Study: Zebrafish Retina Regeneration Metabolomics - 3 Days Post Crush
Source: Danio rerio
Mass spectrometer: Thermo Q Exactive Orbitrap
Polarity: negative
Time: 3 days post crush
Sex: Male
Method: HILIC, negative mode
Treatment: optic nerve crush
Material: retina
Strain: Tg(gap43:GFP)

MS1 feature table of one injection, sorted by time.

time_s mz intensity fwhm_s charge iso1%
533 101.023 3.2e5 16 - -
536 235.979 2.0e5 202 - -
536 426.023 9.4e4 69 - -
540 238.969 2.0e5 200 - -
541 135.029 7.6e5 6 - -
543 136.107 8.4e5 14 - -
543 505.120 1.1e5 17 - -
545 101.023 3.1e5 10 - -
546 135.029 6.8e5 6 - -
546 335.953 2.0e5 152 - -
546 237.951 7.8e4 130 - -
547 369.591 1.3e5 7 - -
549 235.954 8.3e5 189 - -
550 136.107 7.7e5 36 - -
550 141.013 1.1e5 12 - -
550 336.952 6.5e4 49 - -
550 314.932 6.5e4 24 - -
552 211.931 7.9e4 22 - -
554 99.925 1.2e5 112 - -
557 91.029 2.9e5 59 - -
557 99.008 7.8e4 9 - -
559 236.993 2.7e5 36 1 12
559 156.998 1.5e5 17 - -
559 168.077 1.4e5 38 - -
559 238.982 8.0e4 32 - -
560 254.949 2.5e5 36 - -
560 237.975 9.0e4 187 - -
561 202.026 5.4e5 40 - -
561 141.013 1.1e5 19 - -
562 283.029 3.1e5 35 1 13
562 104.024 2.5e5 229 - -
562 122.035 1.8e5 284 - -
562 187.010 1.6e5 36 1 16
562 359.016 8.4e4 53 - -
563 101.023 3.0e5 29 - -
564 270.004 4.0e5 155 - -
565 203.030 9.7e4 39 - -
566 97.040 4.4e5 165 - -
569 140.011 6.8e5 12 - -
571 271.999 1.7e5 140 - -
